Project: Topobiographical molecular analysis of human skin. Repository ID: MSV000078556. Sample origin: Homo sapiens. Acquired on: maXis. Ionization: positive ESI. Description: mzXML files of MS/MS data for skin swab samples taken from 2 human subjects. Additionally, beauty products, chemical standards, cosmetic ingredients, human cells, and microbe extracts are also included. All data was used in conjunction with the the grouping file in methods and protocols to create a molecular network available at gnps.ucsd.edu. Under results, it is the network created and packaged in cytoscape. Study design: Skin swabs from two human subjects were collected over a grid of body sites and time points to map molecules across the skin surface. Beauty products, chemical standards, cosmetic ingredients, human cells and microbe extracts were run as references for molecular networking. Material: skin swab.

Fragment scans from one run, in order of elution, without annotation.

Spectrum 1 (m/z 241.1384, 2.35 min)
241.1392|100
239.1271|12
239.0867|10
223.1250|7
220.0854|8
218.0844|8
207.1397|14
205.0809|8
202.0882|8
200.1062|8
180.1770|9
178.0325|7
175.0790|6
165.0924|10
164.0798|12
163.0749|24
155.0967|6
155.0695|7
153.0954|7
151.1116|8
149.0923|11
147.1228|7
143.1018|6
114.9872|7
105.0327|17
99.0841|9
93.0575|7
91.0509|6

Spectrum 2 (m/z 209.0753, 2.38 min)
209.0774|100
207.1416|6
207.0994|19
207.0186|7
199.0500|8
191.0794|7
191.0179|8
181.0319|6
177.0231|6
170.0438|7
167.0677|6
155.1090|6
153.0533|6
151.1726|6
151.1066|8
149.0948|12
149.0614|15
143.0969|6
137.0627|8
135.0810|6
134.0341|7
132.0208|9
127.0766|7
122.0291|8
121.0966|6
110.0651|9
105.0326|6
104.9083|6

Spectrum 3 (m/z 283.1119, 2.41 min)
283.1133|100
281.1346|28
281.0901|3
268.0848|3
267.1135|4
265.1372|12
243.0333|5
239.1206|3
232.1382|3
231.0550|3
225.0683|3
222.0836|3
219.1403|3
211.0956|5
209.1173|6
209.0833|4
205.1982|3
193.0847|3
178.1358|3
169.0858|5
151.1066|5
151.0741|5
137.1315|3
132.0848|3
105.0713|4
104.0629|3
95.0860|3
91.0565|3

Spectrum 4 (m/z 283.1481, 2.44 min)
283.1502|100
281.1384|21
281.0981|7
280.3111|5
269.0753|6
265.1373|11
265.0837|7
251.0529|5
248.0943|5
219.1984|5
211.0896|6
207.1358|6
203.1374|5
193.0843|5
184.0672|5
183.1001|7
163.0619|6
161.0505|5
159.0810|5
153.0902|5
150.0673|5
125.0920|5
123.0458|5
119.0800|5
118.0798|5
111.1188|5
104.0608|5
91.0584|6

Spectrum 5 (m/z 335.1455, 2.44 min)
335.1485|100
333.2004|11
326.6605|9
298.1378|8
298.0845|8
276.0864|9
265.1178|9
263.1145|9
237.1111|11
234.1005|9
221.0951|13
197.1220|10
195.1007|8
183.0544|9
179.0710|9
170.2019|13
169.0419|9
163.0372|9
155.1016|8
150.0592|14
149.0591|38
145.0466|10
140.0666|8
135.9815|10
130.0681|9
107.0882|11
106.0350|11
100.0422|9

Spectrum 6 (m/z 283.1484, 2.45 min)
283.1504|100
281.1341|22
281.0927|3
268.1309|2
268.0720|2
265.1389|12
264.1413|2
263.1199|2
247.1344|3
245.0849|2
239.1110|2
238.1410|2
225.0833|2
212.0549|2
197.0775|3
193.0903|2
191.1087|3
172.1164|2
168.1050|3
167.1757|2
166.1004|2
163.1160|3
151.1091|2
149.0219|2
126.0903|2
125.0676|2
121.0975|3
95.0497|2

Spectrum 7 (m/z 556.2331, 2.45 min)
469.1630|8
365.1354|17
361.1336|8
349.1550|12
348.1536|28
347.1467|100
329.1383|11
313.1516|8
305.1023|8
300.1049|8
292.0826|7
283.1505|14
283.0996|14
279.0778|8
278.8320|8
269.0836|12
259.0990|8
227.0792|9
226.1136|8
225.0774|7
197.0747|9
196.0913|7
194.9510|8
193.0780|9
180.0853|8
149.0546|8
121.0647|8
104.0467|8

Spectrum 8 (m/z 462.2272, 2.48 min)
372.1422|4
305.0984|5
283.1495|10
268.1563|4
267.1471|5
266.1427|20
265.1417|100
248.1351|6
247.1320|22
235.1269|4
217.1168|4
217.0537|4
199.1097|4
193.0826|4
187.1107|7
175.1183|4
167.1056|5
159.1165|4
159.0804|5
158.0733|4
151.0747|4
149.0946|5
147.0961|4
145.0961|7
131.0854|6
121.0627|3
107.0861|5
105.0651|4

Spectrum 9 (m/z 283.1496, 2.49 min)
283.1499|100
281.1341|63
266.1502|8
266.0732|5
265.1386|22
264.9815|5
251.0884|10
249.0531|5
247.1344|8
235.0884|6
231.1060|6
229.1246|5
225.1086|11
223.1286|9
221.1209|5
197.1329|5
193.0619|5
179.1080|6
173.1348|5
171.0327|6
165.0511|5
146.0441|6
121.0644|5
107.9931|5
101.0288|5
99.0449|10
97.0658|6
97.0286|6

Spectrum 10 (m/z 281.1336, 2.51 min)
281.1348|100
279.1234|16
265.1388|25
265.1014|10
265.0238|10
263.1215|12
256.1183|9
251.0852|10
250.0709|11
247.0899|12
239.0374|9
236.1720|9
229.1127|13
225.0681|10
221.1098|10
214.0425|9
211.0541|9
208.9682|12
205.1218|9
164.0643|8
163.0741|8
151.1163|8
149.0226|11
121.0645|8
109.0640|9
107.0470|9
105.0304|9
99.0424|8

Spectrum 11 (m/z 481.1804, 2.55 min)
463.1625|8
413.1389|6
339.1199|7
337.0976|5
316.1206|9
315.1207|75
309.1125|8
298.1161|14
297.1129|27
285.1108|11
283.1500|6
283.0919|7
271.0918|9
265.0818|8
259.0796|6
248.0855|5
237.0827|6
228.0728|5
212.0795|8
205.0669|6
194.0712|9
193.0651|7
167.0933|8
151.0699|6
138.0608|6
137.0588|100
133.0484|8
122.0369|9

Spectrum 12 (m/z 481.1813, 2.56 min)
463.1713|19
451.1736|25
353.0820|11
341.1184|11
337.0977|19
316.1237|36
315.1214|67
301.1111|14
299.1444|15
298.1122|14
297.1082|35
285.1146|16
253.1015|11
251.1211|15
250.0584|18
239.0732|11
222.0674|25
209.0988|11
196.9350|11
183.0329|11
167.0636|14
165.0718|11
161.0582|21
151.0724|17
137.0594|100
135.0380|11
122.0352|28
94.0381|12

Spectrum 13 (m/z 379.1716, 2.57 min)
379.1750|100
377.1952|6
377.1114|8
364.2494|5
350.1295|5
343.1631|5
338.1082|8
337.1072|5
334.7046|7
306.1726|5
301.1353|5
294.0769|5
291.0809|5
254.0925|6
240.0745|6
236.1202|5
234.0626|5
226.0865|5
224.0965|5
193.0429|6
189.0665|5
177.0574|5
165.0105|4
133.0920|4
125.0987|6
109.1015|5
107.0512|6
106.0374|5

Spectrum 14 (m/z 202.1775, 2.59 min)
202.1778|56
200.2073|5
200.1792|6
200.0846|7
195.0980|5
185.1099|5
183.0626|6
182.0578|5
177.0998|5
157.0165|7
155.0174|5
151.0699|6
149.1311|7
149.0995|5
147.1155|5
147.0819|4
144.1092|17
143.1057|100
143.0702|4
129.0611|5
128.9504|5
123.1164|7
122.1066|6
114.0914|6
109.1056|5
107.0841|5

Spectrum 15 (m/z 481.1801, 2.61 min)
481.1862|12
451.1711|13
317.1357|12
316.1186|23
315.1219|100
313.1052|12
305.0709|15
302.1161|14
297.1100|47
286.1176|12
285.1048|19
283.1510|14
283.0998|18
267.1002|13
265.1421|11
255.0569|13
240.0706|14
237.0849|16
225.0878|15
197.0858|11
167.0690|11
165.0676|17
161.0575|11
151.0742|18
147.0417|14
137.0599|98
123.0481|12
105.0326|12

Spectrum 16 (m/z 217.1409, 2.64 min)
217.1421|100
215.2164|6
215.0528|10
197.1151|7
185.1183|14
181.1237|12
167.1447|7
165.0908|12
155.0011|6
145.0298|8
143.1054|15
142.0689|6
141.0590|6
139.1129|7
132.0436|8
131.1047|10
126.0433|6
125.0959|36
117.0407|6
115.0042|7
113.8557|7
113.0961|23
113.0574|7
105.0712|6
97.0998|19
96.0870|10
95.0856|20
95.0511|7

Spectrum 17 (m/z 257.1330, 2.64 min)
257.1353|100
255.1552|17
255.1205|15
240.2008|10
237.1084|15
223.0987|14
221.1566|18
221.1276|11
215.1493|11
209.0846|10
209.0085|9
207.1356|19
203.1028|12
197.1192|10
183.0974|14
179.0471|11
167.0687|9
163.0733|21
160.0579|10
159.0809|13
150.0989|9
141.0542|9
135.0761|10
127.0765|10
125.0608|9
123.0833|10
99.0800|10
91.0565|10

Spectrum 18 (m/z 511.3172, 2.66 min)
509.2634|7
463.2219|6
463.1620|6
433.1839|7
429.1445|6
426.6563|6
417.1943|6
406.6508|6
362.1128|7
317.1348|12
283.1679|8
277.1084|8
269.1701|6
268.1617|29
267.1926|6
267.1559|100
265.1393|41
257.0804|5
250.1373|5
228.1150|5
220.0854|6
204.1737|5
201.0551|5
182.1465|6
181.0483|5
147.0505|6
137.0827|5
131.0427|6

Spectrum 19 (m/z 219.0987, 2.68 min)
219.0995|100
201.0889|26
191.1014|9
190.0954|14
189.0891|68
188.0837|11
186.0650|10
175.0711|8
174.0629|21
163.0726|9
161.0958|10
160.0827|8
159.0785|31
158.0694|8
157.0642|22
155.1064|9
155.0607|9
146.0706|9
144.0559|11
139.0554|13
137.0925|10
131.0837|8
131.0480|15
129.0678|15
128.0618|16
116.0601|14
115.0528|21
103.0510|8

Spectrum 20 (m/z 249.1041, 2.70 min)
231.1257|88
231.0992|71
224.1384|63
221.1169|61
216.0816|53
215.1262|75
215.0733|47
209.1118|47
204.0722|61
203.0820|53
201.0592|49
195.0981|59
192.0771|49
191.0590|45
159.0773|47
158.0659|45
155.1312|45
151.1113|47
145.0642|69
142.0688|67
141.0671|100
131.0826|45
129.0670|71
128.0619|75
126.0476|45
118.0723|47
116.0630|71
115.0541|94

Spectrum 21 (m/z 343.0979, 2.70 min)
343.0988|9
341.1900|14
341.1586|11
325.0917|14
323.2091|8
320.0963|10
305.1306|12
287.1357|7
258.0898|7
248.1598|7
244.0690|8
235.1282|7
205.0778|6
197.0995|8
193.0457|11
183.1011|7
181.0477|35
164.0774|24
163.0738|100
153.0556|6
147.0422|9
140.0453|10
133.1019|8
127.0712|10
106.0338|12
105.0691|7
105.0318|64
97.0619|7

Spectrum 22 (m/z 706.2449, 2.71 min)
528.1862|10
527.1788|10
469.1543|7
435.1911|9
381.2180|8
367.2098|9
366.1407|33
365.2026|7
365.1351|100
363.0516|7
344.1011|10
343.1457|11
343.1015|32
323.1488|10
303.1329|8
301.0920|11
282.1650|8
271.0931|8
233.0843|7
185.0812|13
182.0500|10
181.0479|41
177.0946|8
176.0484|7
167.0780|7
155.0701|8
154.0681|8
125.0609|9

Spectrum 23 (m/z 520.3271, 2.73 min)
518.1310|7
504.3101|24
503.3068|100
485.2929|7
415.2417|11
387.1019|7
365.1287|10
331.1098|7
309.1902|17
287.0450|7
281.1363|20
273.1115|9
268.1630|8
268.0751|10
265.1655|19
241.1421|13
221.1393|10
219.1015|9
214.0427|8
209.0460|7
207.1063|7
207.0524|7
190.0876|8
177.1123|24
163.8938|8
135.1019|7
133.0841|25
131.0700|9

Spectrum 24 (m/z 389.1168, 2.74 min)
389.1178|100
387.1512|8
372.2384|7
364.1660|6
355.1886|6
335.1886|6
327.0416|6
312.1187|6
301.1768|6
291.1997|7
266.1807|6
265.0175|6
260.0598|6
249.0378|5
241.0398|9
239.0899|6
229.0890|9
219.0988|14
218.0901|6
215.1319|6
211.0827|6
192.0397|12
173.0200|5
159.1036|5
151.0406|6
132.0642|6
123.0480|6
99.0464|6

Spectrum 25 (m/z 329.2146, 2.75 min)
329.2167|100
327.2130|4
327.1760|3
327.1478|4
311.2074|3
301.1076|2
295.1478|4
294.1807|2
291.1202|2
277.1445|2
267.2122|2
231.1444|2
225.0826|2
209.1148|2
207.0642|3
175.1170|10
170.0863|2
161.0630|2
158.0904|2
155.1040|3
154.0756|2
149.0590|17
143.0659|2
137.0639|2
123.0797|2
114.1295|2
105.0332|8
96.0831|3

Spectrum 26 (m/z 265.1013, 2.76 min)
265.1031|100
263.0839|11
250.1118|8
247.1264|6
247.0916|4
246.1376|5
241.0118|4
231.1379|6
225.0750|22
221.1108|5
217.0928|5
208.0668|6
207.0634|56
192.1461|4
191.1442|4
181.0826|5
175.0375|9
169.1245|4
167.1035|7
149.0228|6
144.0640|5
135.0787|4
133.1034|6
124.0822|4
119.0470|5
111.0441|5
91.0537|7
90.0499|4

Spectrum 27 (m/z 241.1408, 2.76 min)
241.1400|8
239.1302|9
225.1116|13
225.0719|11
223.1409|8
208.0692|10
207.1392|10
207.1008|20
207.0642|100
204.1138|5
192.0413|8
183.1018|8
175.0389|9
165.0910|5
163.0745|7
159.0744|5
155.0693|5
147.1299|7
147.0424|5
143.1070|13
131.0843|6
129.0497|10
119.0844|8
118.0408|5
105.0334|9
99.0416|5
93.0728|5
92.0475|5

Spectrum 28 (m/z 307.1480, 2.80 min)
307.1508|100
305.1033|8
293.0306|8
290.1394|9
290.0061|8
284.0779|7
273.1602|7
270.0512|9
267.1331|8
260.0689|8
255.0468|7
234.1899|8
227.1216|8
220.1232|8
219.0194|8
217.9899|8
211.0279|9
197.1356|7
183.0998|8
181.0448|27
177.0941|10
168.0788|8
151.0437|9
147.1104|7
139.0540|7
128.1207|8
128.0622|7
113.0720|8

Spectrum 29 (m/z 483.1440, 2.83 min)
343.0991|13
325.0914|15
318.1219|6
311.0965|8
295.0817|6
287.2000|7
283.0774|14
279.0510|6
257.1221|6
245.1905|7
244.1518|7
239.1247|6
231.0606|15
223.0862|7
219.0189|7
199.0611|7
182.0521|16
181.0492|100
169.0497|7
153.0525|9
140.0465|13
137.0605|13
127.0340|7
125.0563|8
123.0414|6
115.0532|7
108.0222|6
98.9712|7

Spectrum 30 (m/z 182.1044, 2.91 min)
182.1053|23
164.1343|9
163.1323|100
107.0692|12

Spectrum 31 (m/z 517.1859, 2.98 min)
451.1783|7
433.1655|6
421.1626|4
285.1096|5
281.0941|3
271.0828|4
264.1316|3
245.0506|3
241.0862|3
213.1027|4
212.0975|21
211.0950|100
145.0484|6
137.0578|13

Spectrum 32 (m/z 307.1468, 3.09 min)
307.1505|100
305.1335|6
291.2029|3
291.1616|5
275.1152|3
268.0912|4
264.8911|3
255.0440|3
253.1678|3
252.0492|3
235.1069|3
232.0169|4
223.1603|4
213.1243|3
208.1413|3
207.1317|3
204.0712|3
193.0870|3
192.0772|3
176.0535|3
170.1292|3
163.0752|4
151.1163|4
139.0378|3
137.0616|3
133.0667|3
129.0203|3
106.0640|3

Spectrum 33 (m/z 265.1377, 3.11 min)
265.1398|100
263.1191|5
249.1452|6
246.1270|3
231.1403|6
229.1431|5
227.0260|3
209.1149|11
207.1393|4
205.0872|3
202.1105|3
197.1148|3
188.0208|3
185.0544|4
183.1350|3
173.0580|6
167.1037|4
166.0925|3
161.0949|3
159.1110|4
155.1105|3
151.1473|4
143.1087|3
131.0858|3
128.0623|3
125.0964|3
123.0794|5
119.0816|5

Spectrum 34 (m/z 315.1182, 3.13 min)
297.1450|18
284.0984|12
280.1425|8
279.1333|30
265.1404|11
263.1579|13
261.1295|14
237.0868|17
223.0734|13
201.1084|9
193.1008|8
191.1071|8
191.0673|10
169.0625|8
165.0724|12
165.0232|8
153.0622|8
152.0636|11
152.0416|14
150.0601|21
149.0591|100
138.1040|8
133.0678|8
127.0542|8
107.0497|15
105.0686|15
105.0325|39
103.0553|9

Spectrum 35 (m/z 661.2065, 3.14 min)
567.6710|12
565.9528|12
531.3288|12
413.2340|12
403.1400|20
365.1298|21
351.2179|15
351.1763|40
349.1610|13
349.1314|20
344.0933|16
343.1016|30
341.1559|13
337.1898|14
319.1166|22
301.1069|13
300.0770|12
273.1129|12
237.0223|12
209.1350|13
199.0595|24
182.0585|13
181.0478|100
177.0538|33
151.0371|22
150.0672|14
129.0746|12
126.0968|12

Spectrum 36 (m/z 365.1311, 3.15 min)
365.1342|100
363.1778|4
345.1323|4
324.1321|4
323.0592|4
301.0904|4
291.1982|5
286.1261|4
282.1281|4
249.1507|3
248.1381|6
215.0647|3
211.0918|4
185.1168|3
183.0705|4
169.1220|4
167.1087|4
166.0832|4
157.1111|5
149.0558|10
139.0378|7
135.1250|4
127.0811|4
124.0792|4
109.0994|4
107.0861|4
107.0697|3
105.0692|3

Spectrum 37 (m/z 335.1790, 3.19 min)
335.1829|100
333.1010|11
325.9528|11
301.1662|11
283.1307|13
279.1903|12
265.1662|12
245.1841|11
245.1343|11
243.0253|10
242.1199|11
226.0355|13
213.9203|10
207.0499|12
205.0778|12
199.1059|12
191.0205|11
185.0827|13
185.0232|12
177.0441|11
159.0633|11
150.0626|23
149.0592|34
125.1097|10
125.0941|24
123.0413|11
117.0407|11
113.0996|13

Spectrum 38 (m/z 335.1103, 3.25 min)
333.2476|39
333.1965|31
333.1643|39
322.0737|41
319.2363|30
317.1717|30
299.1549|55
297.2082|38
296.1090|30
283.1241|30
271.0978|31
262.1850|31
234.1660|30
233.0747|31
230.0679|38
227.1250|32
220.0853|31
206.0214|30
199.0948|30
192.8827|30
150.0624|100
149.0569|73
139.0707|34
135.0857|30
123.0458|28
121.0630|39
105.0339|59
101.0639|34

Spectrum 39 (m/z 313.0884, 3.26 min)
297.1443|14
295.1835|6
295.0806|15
293.1718|9
282.1244|8
280.1375|9
279.1383|34
263.1593|7
261.1784|13
255.0999|6
253.1159|14
237.0970|8
211.0706|8
201.1569|9
197.0600|6
194.1546|8
191.1359|8
181.0596|10
169.0450|11
151.0379|50
150.0597|7
149.0586|100
143.0808|8
141.0837|6
131.0501|8
109.0286|7
105.0660|11
105.0327|28

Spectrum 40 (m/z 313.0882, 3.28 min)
311.1848|8
311.1446|10
295.0717|14
279.1313|7
243.1741|8
234.9790|7
233.1941|8
231.0700|8
228.0982|7
209.1169|15
208.1385|8
201.1608|9
191.1085|7
175.1066|10
173.1349|7
155.1040|13
153.1295|8
153.0865|7
151.0389|13
150.0634|8
149.0595|100
141.0943|7
137.1058|8
135.1134|11
128.0646|7
127.0766|7
108.0201|8
105.0320|35

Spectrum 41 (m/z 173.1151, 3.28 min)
173.1160|22
171.1603|7
160.0554|8
155.1046|37
153.0139|6
151.0662|6
150.0099|7
147.0383|6
141.0896|6
137.0909|7
133.1012|5
131.0790|6
125.0942|6
119.0820|5
114.0340|8
111.0803|13
110.1040|11
109.1007|100
109.0661|6
107.0879|5
105.0305|6
99.0820|6
97.0287|8
96.0890|6
95.0491|6
93.0651|7
91.0546|6
87.1197|6

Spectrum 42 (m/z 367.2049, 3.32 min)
367.2064|88
365.1928|21
365.1350|100
358.1398|5
349.1965|9
318.0618|5
309.1675|9
303.1517|8
293.1329|7
292.1539|7
281.1307|5
271.1373|5
265.1389|6
253.1178|6
251.1234|40
249.0787|5
220.1060|5
219.1367|7
195.0969|12
189.0201|5
185.1099|4
181.0881|5
171.0174|4
165.0698|4
145.0538|6
139.0778|4
124.9831|5
122.0555|5

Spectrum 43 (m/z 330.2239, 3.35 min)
297.2080|6
295.1874|15
288.1000|6
277.1783|18
275.1983|7
251.1630|8
251.0968|8
236.9181|6
231.1686|7
214.1050|7
213.1504|6
213.1113|13
210.0674|6
197.1275|6
195.1015|15
181.0665|10
177.0636|6
170.1214|6
167.1437|13
167.1035|8
165.0723|7
151.0708|6
150.0616|9
149.0589|100
139.1104|9
125.0974|9
107.0788|6
105.0322|10

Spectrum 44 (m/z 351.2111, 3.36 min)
351.2129|100
349.1964|25
349.1572|13
333.2147|7
332.1848|7
315.1787|10
301.2075|7
297.1956|8
295.1584|6
293.1754|6
293.1349|24
290.1181|7
272.1068|7
259.0794|6
249.1474|6
249.0752|7
237.1109|10
236.0894|13
235.0922|20
231.1294|7
197.0884|6
167.0418|9
155.0742|6
153.0974|8
151.0933|13
119.0852|6
116.1069|6
99.0424|7

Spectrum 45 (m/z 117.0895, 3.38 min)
117.0906|100
115.0553|4
115.0382|4
99.0998|3
99.0285|2
91.0545|2
90.0612|3
89.0584|10

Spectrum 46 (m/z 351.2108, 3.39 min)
351.2128|100
349.1938|8
349.1654|8
325.1508|3
307.1404|15
295.1858|4
293.1373|4
293.1024|3
291.1180|3
289.1376|4
279.1554|4
272.1133|4
271.1146|5
243.1523|4
242.1242|4
240.0959|3
237.1476|3
235.0909|9
228.0876|4
219.0981|5
215.1113|4
199.1143|4
191.0609|6
181.1012|4
173.0490|4
155.0396|3
133.0919|4
107.0799|3

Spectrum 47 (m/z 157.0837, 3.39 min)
146.0346|6
139.0753|7
137.0937|8
131.9682|6
128.9864|7
121.0667|6
119.0874|11
118.0960|4
117.0906|100
115.9955|6
115.9634|7
115.0553|6
113.0679|6
111.0821|5
109.0951|7
105.0313|6
102.0445|6
101.9502|6
101.0253|16
97.0639|6
94.0737|5
93.0697|6

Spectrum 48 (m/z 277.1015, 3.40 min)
277.1029|100
275.2512|5
275.1225|4
262.1768|4
257.1470|4
250.0961|8
243.1245|4
239.0220|4
236.1140|5
235.1435|4
226.1163|4
223.1425|4
209.0717|4
208.0409|4
204.0598|5
196.0800|5
191.1772|5
191.1003|4
183.1377|5
177.1658|4
165.0564|4
149.0267|7
139.0706|6
125.0630|4
123.1119|4
117.0686|4
107.0881|4
96.0519|5

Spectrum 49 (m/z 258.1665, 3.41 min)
258.1671|22
241.1594|10
240.1581|50
225.1482|10
222.1487|17
208.0868|8
205.0906|10
201.1124|7
197.0829|7
194.1484|7
187.1059|8
183.1377|12
181.1548|10
181.1213|13
175.0314|7
168.1362|8
165.0385|7
164.9849|7
163.0741|14
156.1126|10
155.1052|100
154.1206|17
131.0835|7
119.0842|11
113.0941|8
104.0656|11
97.0658|7
95.0817|12

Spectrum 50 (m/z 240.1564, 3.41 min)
240.1591|36
229.0853|10
223.1495|8
223.0954|13
222.1490|31
221.1503|10
221.1157|8
215.0326|10
211.1581|6
207.1366|12
202.1178|6
201.1104|100
201.0521|6
197.0856|7
194.1490|16
187.0516|7
165.0896|6
163.0741|31
154.1204|18
140.1418|11
137.0918|8
129.0548|23
125.0949|9
122.0312|6
111.0424|15
105.0322|9
101.0588|11
97.9690|6

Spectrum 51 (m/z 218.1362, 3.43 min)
203.1160|5
202.1147|11
201.1112|100
183.0999|9
155.1037|3
147.0607|3
137.0941|6
129.0547|23
112.0462|4
111.0427|14
101.0583|8
